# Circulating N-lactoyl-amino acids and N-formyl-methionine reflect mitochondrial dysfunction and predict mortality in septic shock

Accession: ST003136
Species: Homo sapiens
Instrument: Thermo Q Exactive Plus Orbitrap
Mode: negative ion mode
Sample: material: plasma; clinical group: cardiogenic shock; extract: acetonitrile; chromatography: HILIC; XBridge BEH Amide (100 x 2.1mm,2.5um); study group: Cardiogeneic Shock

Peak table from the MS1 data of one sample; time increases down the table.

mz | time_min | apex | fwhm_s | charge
346.966 | 4.87 | 7.4e4 | 6 | -
411.032 | 4.87 | 6.5e4 | 8 | -
491.999 | 4.87 | 6.4e4 | 6 | -
545.011 | 4.87 | 6.1e4 | 5 | -
135.895 | 4.87 | 5.7e4 | 7 | -
214.049 | 4.87 | 5.4e4 | 5 | -
464.194 | 4.89 | 5.8e5 | 5 | -
418.001 | 4.89 | 4.5e5 | 7 | -
98.025 | 4.89 | 4.5e5 | 9 | -
227.961 | 4.89 | 4.0e5 | 6 | -
521.033 | 4.89 | 3.8e5 | 6 | -
74.025 | 4.89 | 3.7e5 | 7 | -
326.109 | 4.89 | 3.5e5 | 8 | -
217.048 | 4.89 | 3.4e5 | 16 | -
257.078 | 4.89 | 2.2e5 | 5 | -
564.997 | 4.89 | 2.1e5 | 5 | -
251.018 | 4.89 | 2.1e5 | 6 | -
345.097 | 4.89 | 1.6e5 | 6 | -
132.868 | 4.89 | 1.5e5 | 16 | -
135.012 | 4.89 | 1.2e5 | 6 | -
84.046 | 4.89 | 8.7e4 | 6 | -
334.095 | 4.89 | 7.2e4 | 12 | -
297.973 | 4.89 | 7.0e4 | 6 | -
310.009 | 4.89 | 6.7e4 | 5 | -
292.034 | 4.89 | 6.2e4 | 7 | -
368.124 | 4.89 | 6.0e4 | 5 | -
487.981 | 4.89 | 4.5e4 | 5 | -
275.032 | 4.91 | 5.0e5 | 6 | -
310.114 | 4.91 | 4.7e5 | 6 | 1
124.004 | 4.91 | 3.5e5 | 6 | -
499.051 | 4.91 | 3.4e5 | 5 | -
543.015 | 4.91 | 3.2e5 | 6 | -
369.121 | 4.91 | 2.8e5 | 8 | -
286.978 | 4.91 | 2.7e5 | 7 | -
129.032 | 4.91 | 2.3e5 | 5 | -
174.077 | 4.91 | 2.0e5 | 6 | -
338.109 | 4.91 | 1.8e5 | 7 | -
285.095 | 4.91 | 1.8e5 | 7 | -
175.018 | 4.91 | 1.6e5 | 7 | -
210.038 | 4.91 | 1.6e5 | 13 | -
150.017 | 4.91 | 1.4e5 | 7 | -
396.018 | 4.91 | 1.2e5 | 6 | -
353.007 | 4.91 | 1.1e5 | 7 | -
189.040 | 4.91 | 1.1e5 | 7 | -
433.974 | 4.91 | 8.2e4 | 6 | -
302.000 | 4.91 | 7.3e4 | 7 | -
580.971 | 4.91 | 7.2e4 | 5 | -
815.025 | 4.91 | 6.1e4 | 5 | -
124.040 | 4.91 | 5.2e4 | 51 | -
328.962 | 4.91 | 5.1e4 | 6 | -
185.994 | 4.91 | 4.6e4 | 6 | -
357.035 | 4.91 | 4.3e4 | 5 | -
156.998 | 4.91 | 4.2e4 | 9 | -
136.991 | 4.91 | 4.0e4 | 7 | -
118.005 | 4.91 | 3.8e4 | 8 | -
108.020 | 4.91 | 3.4e4 | 6 | -
396.119 | 4.91 | 3.4e4 | 13 | -
566.993 | 4.91 | 3.1e4 | 5 | -
357.111 | 4.93 | 2.8e5 | 5 | -
181.966 | 4.93 | 2.2e5 | 9 | -
306.086 | 4.93 | 1.6e5 | 7 | -
164.000 | 4.93 | 1.6e5 | 7 | -
208.985 | 4.93 | 1.5e5 | 7 | -
183.963 | 4.93 | 7.3e4 | 8 | -
145.050 | 4.93 | 5.8e4 | 8 | -
221.984 | 4.93 | 5.7e4 | 6 | -
310.997 | 4.93 | 5.2e4 | 6 | -
187.097 | 4.93 | 4.8e4 | 9 | -
246.003 | 4.93 | 4.8e4 | 7 | -
143.915 | 4.93 | 3.8e4 | 9 | -
103.004 | 4.95 | 7.9e5 | 9 | -
130.087 | 4.95 | 7.2e5 | 17 | -
206.010 | 4.95 | 6.8e5 | 13 | -
292.140 | 4.95 | 3.4e5 | 13 | -
334.081 | 4.95 | 1.8e5 | 8 | -
185.057 | 4.95 | 1.5e5 | 6 | -
288.014 | 4.95 | 1.4e5 | 11 | -
158.989 | 4.95 | 5.1e4 | 14 | -
138.020 | 4.95 | 4.4e4 | 31 | -
102.056 | 4.97 | 7.0e5 | 7 | -
293.069 | 4.97 | 6.5e5 | 6 | -
349.125 | 4.97 | 4.1e5 | 8 | 1
292.072 | 4.97 | 1.6e5 | 6 | -
98.949 | 4.97 | 1.6e5 | 12 | -
158.119 | 4.97 | 1.5e5 | 5 | -
123.056 | 4.97 | 9.2e4 | 7 | -
216.078 | 4.97 | 4.7e4 | 8 | -
158.939 | 4.97 | 4.1e4 | 8 | -
245.043 | 4.99 | 2.8e5 | 7 | -
154.062 | 4.99 | 2.6e5 | 4 | -
299.089 | 4.99 | 2.4e5 | 5 | -
116.972 | 4.99 | 2.0e5 | 6 | -
108.030 | 4.99 | 1.3e5 | 12 | -
247.040 | 4.99 | 7.4e4 | 21 | -
85.030 | 5.01 | 8.6e5 | 3 | -
366.118 | 5.01 | 6.2e5 | 6 | -
589.271 | 5.01 | 5.8e5 | 7 | 1
84.951 | 5.01 | 3.8e5 | 22 | -
355.145 | 5.01 | 2.9e5 | 7 | -
160.061 | 5.01 | 2.6e5 | 6 | -
264.035 | 5.01 | 2.3e5 | 10 | -
193.017 | 5.01 | 1.9e5 | 12 | -
96.009 | 5.01 | 1.7e5 | 102 | -
213.113 | 5.01 | 1.3e5 | 6 | -
332.130 | 5.01 | 8.9e4 | 8 | -
344.073 | 5.01 | 7.8e4 | 5 | -
248.072 | 5.03 | 8.1e5 | 19 | -
187.072 | 5.03 | 7.2e5 | 6 | -
278.062 | 5.03 | 5.2e5 | 5 | -
125.007 | 5.03 | 4.9e5 | 10 | -
142.051 | 5.03 | 4.2e5 | 7 | -
545.245 | 5.03 | 4.1e5 | 5 | -
326.146 | 5.03 | 3.8e5 | 8 | -
308.135 | 5.03 | 3.4e5 | 6 | -
115.053 | 5.03 | 2.8e5 | 8 | -
332.166 | 5.03 | 2.6e5 | 8 | -
172.098 | 5.03 | 2.2e5 | 8 | -
298.160 | 5.03 | 2.0e5 | 12 | -
209.067 | 5.03 | 1.2e5 | 9 | -
78.986 | 5.03 | 9.8e4 | 7 | -
122.025 | 5.03 | 7.2e4 | 9 | -
222.047 | 5.05 | 8.5e5 | 19 | -
287.052 | 5.05 | 8.5e5 | 5 | -
132.066 | 5.05 | 5.8e5 | 6 | -
370.181 | 5.05 | 5.0e5 | 9 | -
210.088 | 5.05 | 4.1e5 | 5 | -
111.020 | 5.05 | 3.6e5 | 7 | -
223.058 | 5.05 | 2.5e5 | 17 | -
125.004 | 5.05 | 2.3e5 | 9 | -
173.093 | 5.05 | 2.2e5 | 13 | -
176.039 | 5.05 | 1.7e5 | 8 | -
215.047 | 5.05 | 1.7e5 | 19 | -
313.115 | 5.05 | 1.6e5 | 10 | -
353.157 | 5.05 | 1.6e5 | 5 | -
309.088 | 5.05 | 1.5e5 | 3 | -
243.124 | 5.05 | 1.4e5 | 6 | -
202.072 | 5.05 | 1.4e5 | 7 | -
320.111 | 5.05 | 1.1e5 | 16 | -
302.092 | 5.05 | 1.1e5 | 5 | -
156.013 | 5.05 | 9.4e4 | 9 | -
364.161 | 5.07 | 7.7e5 | 9 | 1
275.108 | 5.07 | 5.4e5 | 10 | 1
296.135 | 5.07 | 5.0e5 | 7 | -
185.066 | 5.07 | 4.4e5 | 7 | -
185.083 | 5.07 | 3.8e5 | 14 | -
199.098 | 5.07 | 2.9e5 | 5 | -
185.057 | 5.07 | 2.7e5 | 5 | -
302.155 | 5.07 | 2.5e5 | 7 | -
264.072 | 5.07 | 2.5e5 | 13 | -
227.079 | 5.07 | 2.4e5 | 12 | -
356.102 | 5.07 | 2.1e5 | 5 | -
334.127 | 5.07 | 2.0e5 | 9 | -
246.981 | 5.07 | 1.5e5 | 7 | -
328.107 | 5.07 | 1.5e5 | 14 | -
307.084 | 5.07 | 1.3e5 | 16 | -
127.051 | 5.07 | 1.1e5 | 14 | -
313.105 | 5.07 | 1.0e5 | 6 | -
264.088 | 5.07 | 9.8e4 | 6 | -
156.067 | 5.07 | 9.7e4 | 12 | -
341.109 | 5.07 | 9.6e4 | 13 | -
494.739 | 5.09 | 7.6e5 | 6 | 2
404.707 | 5.09 | 7.5e5 | 6 | 2
259.013 | 5.09 | 7.4e5 | 6 | -
231.082 | 5.09 | 4.6e5 | 12 | -
278.118 | 5.09 | 4.3e5 | 12 | -
113.020 | 5.09 | 2.9e5 | 6 | -
92.031 | 5.09 | 2.7e5 | 12 | -
624.339 | 5.09 | 2.3e5 | 7 | -
92.037 | 5.09 | 2.1e5 | 13 | -
185.160 | 5.09 | 2.1e5 | 12 | -
327.100 | 5.09 | 2.1e5 | 16 | -
120.045 | 5.09 | 2.1e5 | 7 | -
293.176 | 5.09 | 2.0e5 | 8 | -
184.991 | 5.09 | 1.9e5 | 12 | -
88.040 | 5.09 | 1.9e5 | 5 | -
205.052 | 5.09 | 1.8e5 | 16 | -
219.046 | 5.09 | 1.5e5 | 10 | -
201.088 | 5.09 | 1.4e5 | 6 | -
179.029 | 5.09 | 1.4e5 | 12 | -
124.053 | 5.09 | 1.1e5 | 19 | -
185.046 | 5.09 | 9.0e4 | 9 | -
189.077 | 5.09 | 7.6e4 | 8 | -
94.030 | 5.09 | 7.1e4 | 9 | -
145.062 | 5.11 | 5.2e5 | 7 | -
491.729 | 5.11 | 4.7e5 | 6 | -
312.094 | 5.11 | 4.2e5 | 9 | -
259.077 | 5.11 | 4.1e5 | 15 | -
318.113 | 5.11 | 3.4e5 | 7 | -
133.051 | 5.11 | 3.3e5 | 6 | -
331.145 | 5.11 | 2.1e5 | 5 | -
201.038 | 5.11 | 2.1e5 | 15 | -
225.054 | 5.11 | 2.0e5 | 16 | -
91.004 | 5.11 | 1.5e5 | 13 | -
277.087 | 5.11 | 1.5e5 | 13 | -
268.067 | 5.11 | 1.3e5 | 9 | -
179.043 | 5.11 | 1.3e5 | 12 | -
133.014 | 5.11 | 1.2e5 | 23 | -
217.019 | 5.11 | 1.2e5 | 7 | -
119.045 | 5.11 | 1.2e5 | 16 | -
235.020 | 5.11 | 1.1e5 | 13 | -
224.066 | 5.11 | 1.1e5 | 9 | -
113.036 | 5.11 | 8.7e4 | 15 | -
216.099 | 5.13 | 5.3e5 | 5 | -
237.091 | 5.13 | 3.1e5 | 12 | -
84.009 | 5.13 | 1.9e5 | 13 | -
344.654 | 5.13 | 1.4e5 | 5 | -
112.040 | 5.13 | 1.2e5 | 23 | -
226.057 | 5.13 | 1.1e5 | 8 | -
225.062 | 5.14 | 8.0e5 | 12 | -
117.019 | 5.14 | 6.8e5 | 14 | -
77.016 | 5.14 | 5.8e5 | 12 | -
171.066 | 5.14 | 5.2e5 | 6 | -
88.041 | 5.14 | 5.1e5 | 6 | -
120.057 | 5.14 | 4.4e5 | 12 | -
159.077 | 5.14 | 3.9e5 | 6 | -
559.208 | 5.14 | 3.6e5 | 14 | -
86.052 | 5.14 | 2.0e5 | 13 | -
114.992 | 5.14 | 1.3e5 | 10 | -
329.109 | 5.14 | 1.3e5 | 8 | -
335.129 | 5.14 | 1.2e5 | 7 | -
309.132 | 5.14 | 1.2e5 | 9 | -
174.041 | 5.14 | 1.1e5 | 15 | -
210.071 | 5.14 | 1.1e5 | 13 | -
193.072 | 5.14 | 9.6e4 | 8 | -
223.082 | 5.14 | 9.0e4 | 21 | -
122.045 | 5.16 | 8.5e5 | 12 | -
76.040 | 5.16 | 8.0e5 | 12 | -
153.017 | 5.16 | 7.9e5 | 13 | -
364.137 | 5.16 | 7.2e5 | 10 | -
115.040 | 5.16 | 7.1e5 | 13 | -
269.088 | 5.16 | 6.3e5 | 12 | -
272.098 | 5.16 | 5.4e5 | 13 | -
102.046 | 5.16 | 5.3e5 | 12 | -
117.033 | 5.16 | 5.1e5 | 10 | -
261.059 | 5.16 | 5.1e5 | 13 | -
112.017 | 5.16 | 4.9e5 | 13 | -
99.045 | 5.16 | 4.7e5 | 13 | -
127.001 | 5.16 | 4.6e5 | 14 | -
107.035 | 5.16 | 4.4e5 | 13 | -
163.061 | 5.16 | 4.1e5 | 8 | -
94.039 | 5.16 | 3.6e5 | 12 | -
110.045 | 5.16 | 3.4e5 | 12 | -
169.070 | 5.16 | 3.0e5 | 10 | -
321.080 | 5.16 | 2.9e5 | 16 | -
81.035 | 5.16 | 2.8e5 | 12 | -
153.059 | 5.16 | 2.2e5 | 13 | -
270.092 | 5.16 | 2.2e5 | 12 | -
243.135 | 5.16 | 2.1e5 | 13 | -
387.122 | 5.16 | 1.9e5 | 6 | -
202.120 | 5.16 | 1.9e5 | 7 | -
207.051 | 5.16 | 1.7e5 | 19 | -
107.042 | 5.16 | 1.7e5 | 8 | -
303.112 | 5.16 | 1.7e5 | 12 | -
347.129 | 5.16 | 1.7e5 | 12 | -
111.009 | 5.16 | 1.5e5 | 15 | -
86.001 | 5.16 | 1.5e5 | 9 | -
377.146 | 5.16 | 1.5e5 | 17 | -
91.059 | 5.16 | 1.4e5 | 12 | -
381.150 | 5.16 | 1.2e5 | 15 | -
113.993 | 5.16 | 1.2e5 | 10 | -
277.033 | 5.16 | 1.2e5 | 6 | -
230.086 | 5.16 | 9.3e4 | 8 | -
110.025 | 5.16 | 9.1e4 | 24 | -
370.156 | 5.18 | 4.9e5 | 10 | -
282.084 | 5.18 | 4.9e5 | 5 | -
567.317 | 5.18 | 4.4e5 | 6 | -
156.027 | 5.18 | 4.2e5 | 15 | -
152.056 | 5.18 | 3.2e5 | 10 | -
267.079 | 5.18 | 3.0e5 | 14 | -
407.096 | 5.18 | 2.9e5 | 13 | -
128.005 | 5.18 | 2.6e5 | 14 | -
204.051 | 5.18 | 2.4e5 | 10 | -
160.025 | 5.18 | 2.2e5 | 16 | -
96.017 | 5.18 | 2.2e5 | 10 | -
552.192 | 5.18 | 2.0e5 | 6 | -
271.067 | 5.18 | 2.0e5 | 15 | -
186.077 | 5.18 | 1.8e5 | 16 | -
151.059 | 5.18 | 1.6e5 | 10 | -
439.161 | 5.18 | 1.6e5 | 7 | -
99.028 | 5.18 | 1.5e5 | 10 | -
171.027 | 5.18 | 1.4e5 | 14 | -
413.116 | 5.18 | 1.3e5 | 9 | -
113.989 | 5.18 | 1.2e5 | 12 | -
199.007 | 5.18 | 9.8e4 | 20 | -
282.119 | 5.20 | 7.9e5 | 6 | -
378.150 | 5.20 | 6.6e5 | 15 | -
143.024 | 5.20 | 6.1e5 | 14 | -
288.139 | 5.20 | 5.5e5 | 5 | -
324.072 | 5.20 | 4.4e5 | 5 | -
215.068 | 5.20 | 3.0e5 | 7 | -
547.169 | 5.20 | 2.5e5 | 16 | 1
181.029 | 5.20 | 2.2e5 | 3 | -
401.076 | 5.20 | 2.2e5 | 13 | -
179.084 | 5.20 | 1.8e5 | 9 | -
183.061 | 5.20 | 1.7e5 | 14 | -
565.229 | 5.20 | 1.1e5 | 10 | -
159.030 | 5.20 | 9.1e4 | 14 | -
253.057 | 5.22 | 6.7e5 | 15 | -
135.034 | 5.22 | 6.2e5 | 9 | -
112.986 | 5.22 | 3.0e5 | 7 | -
130.051 | 5.22 | 2.8e5 | 7 | -
162.041 | 5.22 | 2.3e5 | 7 | -
371.126 | 5.22 | 1.8e5 | 13 | -
332.166 | 5.22 | 1.1e5 | 5 | -
134.036 | 5.22 | 8.6e4 | 14 | -
342.119 | 5.24 | 8.1e5 | 8 | -
553.189 | 5.24 | 5.1e5 | 15 | -
348.140 | 5.24 | 4.4e5 | 8 | -
132.067 | 5.24 | 3.3e5 | 7 | -
305.023 | 5.24 | 2.7e5 | 5 | -
135.083 | 5.24 | 2.2e5 | 8 | -
125.018 | 5.24 | 2.1e5 | 4 | -
118.051 | 5.24 | 1.6e5 | 10 | -
191.056 | 5.24 | 6.9e4 | 8 | -
165.005 | 5.26 | 6.0e5 | 5 | -
271.006 | 5.26 | 5.5e5 | 6 | -
319.067 | 5.26 | 5.1e5 | 5 | -
124.014 | 5.26 | 3.6e5 | 4 | -
464.208 | 5.26 | 3.4e5 | 4 | -
353.009 | 5.26 | 3.2e5 | 6 | -
275.054 | 5.26 | 2.5e5 | 5 | -
125.036 | 5.26 | 1.9e5 | 7 | -
226.039 | 5.26 | 1.3e5 | 6 | -
116.972 | 5.26 | 1.3e5 | 11 | -
264.035 | 5.26 | 1.3e5 | 7 | -
144.045 | 5.26 | 5.7e4 | 14 | -
167.027 | 5.28 | 7.7e5 | 6 | -
189.003 | 5.28 | 6.0e5 | 6 | -
145.014 | 5.28 | 5.4e5 | 5 | -
353.105 | 5.28 | 5.3e5 | 6 | -
158.082 | 5.28 | 4.3e5 | 6 | -
245.043 | 5.28 | 4.1e5 | 6 | -
166.949 | 5.28 | 2.9e5 | 7 | -
256.991 | 5.28 | 2.8e5 | 7 | -
256.094 | 5.28 | 2.1e5 | 5 | -
160.089 | 5.28 | 2.0e5 | 5 | -
458.188 | 5.28 | 2.0e5 | 5 | -
168.981 | 5.28 | 1.8e5 | 4 | -
114.936 | 5.28 | 1.4e5 | 12 | -
165.019 | 5.28 | 1.2e5 | 9 | -
72.009 | 5.28 | 1.1e5 | 19 | -
142.051 | 5.28 | 1.1e5 | 17 | -
159.066 | 5.28 | 8.6e4 | 6 | -
143.108 | 5.28 | 8.5e4 | 11 | -
111.031 | 5.28 | 7.3e4 | 11 | -
138.020 | 5.28 | 6.0e4 | 10 | -
96.021 | 5.30 | 8.0e5 | 6 | -
183.029 | 5.30 | 5.4e5 | 6 | -
167.031 | 5.30 | 5.1e5 | 5 | -
200.986 | 5.30 | 4.1e5 | 4 | -
278.981 | 5.30 | 4.1e5 | 5 | -
372.042 | 5.30 | 3.3e5 | 5 | -
373.005 | 5.30 | 3.0e5 | 5 | -
573.276 | 5.30 | 2.9e5 | 5 | -
167.009 | 5.30 | 2.7e5 | 5 | -
224.980 | 5.30 | 2.2e5 | 5 | -
117.929 | 5.30 | 2.2e5 | 6 | -
187.098 | 5.30 | 2.0e5 | 5 | -
346.079 | 5.30 | 2.0e5 | 5 | -
87.020 | 5.30 | 1.5e5 | 6 | -
112.999 | 5.30 | 1.4e5 | 7 | -
225.088 | 5.30 | 1.2e5 | 5 | -
157.051 | 5.30 | 8.5e4 | 6 | -
199.170 | 5.30 | 6.0e4 | 7 | -
94.005 | 5.30 | 5.6e4 | 8 | -
127.015 | 5.30 | 4.8e4 | 11 | -
209.067 | 5.32 | 6.2e5 | 6 | -
322.083 | 5.32 | 4.5e5 | 5 | -
147.030 | 5.32 | 2.7e5 | 12 | -
328.103 | 5.32 | 2.6e5 | 5 | -
324.093 | 5.32 | 1.8e5 | 5 | -
211.028 | 5.32 | 1.6e5 | 8 | -
415.184 | 5.32 | 1.0e5 | 5 | -
122.025 | 5.32 | 8.4e4 | 12 | -
106.041 | 5.32 | 8.2e4 | 10 | -
94.030 | 5.32 | 5.5e4 | 8 | -
126.905 | 5.32 | 4.8e4 | 11 | -
365.140 | 5.34 | 5.5e5 | 5 | -
359.120 | 5.34 | 4.2e5 | 4 | -
378.150 | 5.34 | 3.0e5 | 5 | -
264.998 | 5.34 | 2.5e5 | 7 | -
160.062 | 5.34 | 2.2e5 | 8 | -
283.264 | 5.34 | 7.9e4 | 19 | -
132.020 | 5.34 | 5.8e4 | 8 | -
117.075 | 5.34 | 5.1e4 | 10 | -
88.041 | 5.36 | 5.0e5 | 7 | -
157.062 | 5.36 | 2.5e5 | 5 | -
94.981 | 5.36 | 2.0e5 | 15 | -
330.113 | 5.36 | 1.5e5 | 6 | -
278.929 | 5.36 | 6.1e4 | 6 | -
85.005 | 5.38 | 5.6e5 | 21 | -
84.009 | 5.38 | 3.1e5 | 5 | -
236.861 | 5.38 | 1.9e5 | 4 | -
141.067 | 5.38 | 1.8e5 | 5 | -
160.949 | 5.38 | 1.2e5 | 7 | -
334.838 | 5.38 | 9.9e4 | 7 | -
435.031 | 5.40 | 2.4e5 | 7 | -
283.053 | 5.40 | 1.8e5 | 7 | -
181.072 | 5.40 | 1.6e5 | 5 | -
124.040 | 5.40 | 7.4e4 | 27 | -
